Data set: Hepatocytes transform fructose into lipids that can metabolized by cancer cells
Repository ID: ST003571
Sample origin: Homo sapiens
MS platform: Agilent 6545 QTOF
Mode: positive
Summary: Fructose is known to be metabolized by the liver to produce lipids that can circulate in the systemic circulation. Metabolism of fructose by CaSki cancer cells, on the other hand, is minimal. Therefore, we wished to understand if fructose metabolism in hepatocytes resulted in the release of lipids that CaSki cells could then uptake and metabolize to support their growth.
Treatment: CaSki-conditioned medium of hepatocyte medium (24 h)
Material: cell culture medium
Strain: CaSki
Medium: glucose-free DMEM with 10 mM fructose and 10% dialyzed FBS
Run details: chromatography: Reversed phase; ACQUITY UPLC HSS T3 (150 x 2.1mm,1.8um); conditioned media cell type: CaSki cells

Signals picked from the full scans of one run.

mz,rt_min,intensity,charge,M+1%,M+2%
716.6,23.68,4.5e2,-,-,-
1056.9,23.68,4.2e2,-,-,-
908.5,23.68,3.6e2,-,-,-
526.4,23.68,3.2e2,-,-,-
906.8,23.68,2.9e2,-,-,-
478.4,23.69,3.6e2,-,-,-
880.7,23.70,5.3e2,-,-,-
792.6,23.70,3.7e2,-,-,-
516.4,23.73,2.5e2,-,-,-
932.9,23.73,5.4e2,1,62,-
958.9,23.73,4.4e2,1,80,-
920.9,23.73,3.5e2,-,-,-
1377.4,23.76,4.3e2,-,-,-
810.6,23.76,3.1e2,-,-,-
1378.4,23.77,6.0e2,1,113,-
1352.4,23.77,3.7e2,1,85,-
905.8,23.78,3.4e2,-,-,-
970.9,23.78,3.2e2,-,-,-
721.6,23.80,2.8e2,-,-,-
440.4,23.83,4.5e2,-,-,-
810.7,23.83,3.3e2,-,-,-
906.8,23.83,4.1e2,-,-,-
836.8,23.84,5.1e2,-,-,-
926.8,23.85,3.5e2,-,-,-
932.9,23.85,2.9e2,-,-,-
864.6,23.86,3.3e2,-,-,-
836.6,23.86,3.1e2,-,-,-
862.8,23.88,5.3e2,1,62,-
482.4,23.88,3.1e2,-,-,-
257.2,23.88,2.4e2,-,-,-
502.4,23.90,3.0e2,-,-,-
1451.4,23.91,3.3e2,-,-,-
1452.4,23.93,5.1e2,1,102,-
894.8,23.99,5.2e2,1,64,-
961.9,23.99,3.9e2,-,-,-
973.9,24.01,4.0e2,-,-,-
907.8,24.02,4.0e2,1,82,-
908.6,24.02,3.0e2,-,-,-
960.9,24.03,5.7e2,-,-,-
972.9,24.03,5.5e2,-,-,-
